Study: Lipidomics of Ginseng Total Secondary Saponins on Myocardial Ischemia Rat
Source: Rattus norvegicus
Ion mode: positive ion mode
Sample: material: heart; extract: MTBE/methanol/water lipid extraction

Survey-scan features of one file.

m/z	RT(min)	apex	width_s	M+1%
679.511	3.29	3.7e4	5	34
701.493	3.29	2.7e4	5	42
696.537	3.31	9.1e3	5	36
814.577	3.40	3.3e4	5	48
792.595	3.40	1.5e4	5	47
809.622	3.40	7.3e3	5	-
927.661	3.49	7.8e3	6	50
415.168	3.92	4.1e5	5	22
435.167	4.68	7.5e3	4	-
590.237	5.53	1.9e4	6	32
594.160	6.39	4.4e4	5	30
616.176	6.61	7.5e3	16	41
440.337	6.64	1.6e4	6	24
604.272	6.85	6.1e3	15	-
620.295	6.87	1.1e4	21	-
542.324	6.90	1.7e4	6	39
625.251	6.90	1.0e4	23	-
603.269	6.92	2.3e4	25	-
476.277	6.92	5.9e3	10	-
468.308	6.94	8.7e3	7	-
500.277	6.97	6.2e4	5	29
701.493	6.97	1.8e4	43	-
815.580	6.97	1.2e4	33	-
522.259	6.97	1.2e4	5	-
518.324	6.97	1.1e4	6	-
614.329	7.02	3.8e4	7	30
619.285	7.02	1.4e4	7	-
597.303	7.02	1.4e4	6	-
662.329	7.02	9.7e3	5	-
524.277	7.02	9.4e3	5	-
643.285	7.05	5.0e4	8	28
603.292	7.05	7.3e3	7	-
809.621	7.05	5.8e3	23	-
495.327	7.07	7.3e3	6	-
638.329	7.08	1.4e5	8	28
621.303	7.08	4.1e4	7	32
665.266	7.08	1.2e4	7	-
570.282	7.12	4.4e4	5	26
814.577	7.12	2.5e4	33	-
416.337	7.12	1.5e4	9	-
522.283	7.12	1.5e4	5	-
679.511	7.12	1.4e4	27	-
592.264	7.12	8.5e3	7	-
546.282	7.17	4.0e4	5	32
568.264	7.17	7.7e3	4	-
494.324	7.28	3.8e4	8	25
702.496	7.28	6.8e3	40	-
482.324	7.28	6.5e3	6	-
478.322	7.30	1.6e4	4	39
630.192	7.33	2.4e4	8	38
526.314	7.33	2.0e4	6	-
509.287	7.33	1.4e4	6	-
698.229	7.33	1.1e4	7	49
531.269	7.33	9.0e3	5	-
690.249	7.35	2.6e4	8	-
671.218	7.35	9.4e3	8	-
792.594	7.35	9.4e3	29	51
520.324	7.40	2.3e4	6	-
568.339	7.41	1.5e6	6	29
542.322	7.41	1.7e5	5	30
590.322	7.41	1.1e5	6	36
520.340	7.43	2.2e6	5	27
521.330	7.43	2.2e4	5	-
566.322	7.46	1.4e5	5	-
1063.673	7.46	1.3e5	5	64
544.324	7.46	9.0e4	5	-
544.371	7.46	2.6e4	5	-
544.339	7.49	4.3e6	6	27
1069.626	7.49	3.5e5	5	57
1087.673	7.49	1.3e5	5	71
526.293	7.50	2.2e6	4	27
1051.578	7.50	4.6e5	4	54
478.293	7.50	1.1e5	8	-
548.274	7.50	5.2e4	8	-
1027.578	7.56	3.2e5	5	52
1045.625	7.56	1.3e5	14	-
502.293	7.58	3.4e6	4	26
1003.578	7.58	1.2e6	4	59
568.340	7.58	3.1e5	4	-
524.275	7.58	1.4e5	5	-
502.315	7.61	2.2e4	4	-
520.340	7.62	1.2e6	5	28
1021.626	7.62	1.1e5	6	-
1046.629	7.62	8.0e4	13	-
1051.578	7.65	4.7e4	4	-
566.322	7.65	3.7e4	5	-
548.275	7.67	4.6e4	5	-
570.355	7.71	2.4e5	5	29
1004.582	7.71	1.5e5	5	-
478.293	7.71	1.3e5	5	17
524.275	7.71	1.2e5	6	31
979.578	7.71	9.5e4	4	41
1025.560	7.73	3.5e4	5	-
1029.594	7.76	8.8e4	5	49
528.308	7.79	5.7e5	6	28
1055.610	7.79	2.9e4	5	79
496.340	7.80	9.2e5	5	24
550.290	7.80	6.0e4	5	-
1023.640	7.80	3.6e4	4	57
524.298	7.80	1.6e4	7	-
518.322	7.82	9.0e4	6	-
546.355	7.83	9.9e4	7	22
466.293	7.87	1.7e4	4	-
485.287	7.88	1.5e4	8	-
454.293	7.90	8.6e4	4	34
814.577	7.90	2.6e4	11	53
616.345	7.90	1.6e4	5	-
502.314	7.90	1.5e4	6	-
504.308	7.91	5.8e4	7	27
679.510	7.91	1.9e4	12	-
528.330	7.96	1.7e4	6	-
496.339	8.01	1.7e6	6	27
518.322	8.01	2.0e5	7	27
991.671	8.02	1.1e5	5	47
1013.654	8.02	3.7e4	5	-
496.328	8.04	6.1e4	5	30
496.370	8.04	8.3e3	5	-
1017.688	8.05	5.4e4	4	-
1023.641	8.05	3.9e4	4	-
496.289	8.05	1.3e4	9	-
522.389	8.05	1.1e4	9	-
496.312	8.05	9.8e3	5	-
528.308	8.07	2.9e5	6	23
550.290	8.07	2.6e4	5	-
949.624	8.07	2.3e4	7	-
522.328	8.07	7.1e3	8	-
981.593	8.10	3.6e4	5	-
522.355	8.11	9.4e5	9	29
454.293	8.11	1.7e5	6	24
975.640	8.11	4.5e4	5	-
570.355	8.11	9.5e3	7	-
544.337	8.13	1.0e5	9	24
476.275	8.13	2.1e4	7	-
518.322	8.17	2.0e4	4	-
444.368	8.17	1.8e4	7	-
480.308	8.22	1.7e5	7	26
502.290	8.22	3.0e4	6	-
554.324	8.22	2.2e4	6	-
425.266	8.24	2.5e4	6	-
504.308	8.24	1.8e4	6	-
442.293	8.25	2.5e4	5	-
594.352	8.25	1.8e4	7	-
572.371	8.27	1.4e5	6	36
522.355	8.31	6.4e5	8	28
544.337	8.31	9.1e4	8	20
1059.641	8.36	6.6e4	5	75
553.309	8.36	2.5e4	8	-
530.324	8.37	9.3e5	7	25
482.361	8.37	4.8e4	6	-
792.595	8.37	1.6e4	10	-
574.288	8.37	1.5e4	6	-
480.308	8.41	3.2e5	5	22
644.207	8.41	1.1e5	24	-
552.306	8.41	1.1e5	8	-
548.371	8.41	5.9e4	5	-
1009.626	8.41	5.2e4	5	53
679.511	8.41	2.3e4	10	-
531.314	8.41	1.2e4	6	-
403.233	8.42	1.1e5	7	-
425.215	8.42	9.0e4	7	20
502.290	8.42	3.8e4	5	-
458.384	8.42	1.2e4	12	-
828.443	8.44	3.1e4	7	-
827.439	8.48	7.8e4	7	-
712.245	8.48	4.6e4	26	49
506.324	8.48	2.8e4	6	-
713.198	8.48	2.6e4	23	-
448.290	8.48	1.6e4	7	-
704.265	8.50	6.9e4	29	37
645.211	8.50	3.7e4	29	28
685.234	8.50	1.3e4	12	-
510.355	8.56	6.8e4	6	23
712.195	8.56	6.8e4	16	-
618.361	8.59	1.0e5	6	29
601.334	8.59	7.0e4	7	27
583.324	8.59	2.3e4	6	-
645.298	8.59	1.1e4	6	-
623.316	8.61	3.8e4	8	40
468.308	8.64	1.6e4	13	-
508.376	8.67	1.7e4	8	-
526.314	8.69	7.9e4	7	26
548.295	8.69	1.7e4	5	-
440.373	8.78	6.7e3	4	-
556.340	8.80	2.2e4	5	-
702.496	8.85	1.0e4	28	-
513.319	8.93	1.1e4	7	-
530.345	8.93	6.1e3	4	-
814.577	8.94	3.3e4	41	40
701.493	8.94	2.5e4	15	-
426.218	8.94	7.2e3	19	-
680.515	8.96	7.2e3	10	-
809.621	9.01	8.7e3	8	-
532.340	9.03	2.0e4	6	-
792.595	9.03	1.5e4	8	-
428.373	9.04	3.0e4	6	-
614.340	9.04	2.0e4	7	-
524.371	9.07	3.8e6	7	28
1069.718	9.07	4.7e4	5	57
546.353	9.09	3.6e5	9	31
1047.735	9.09	2.1e5	5	55
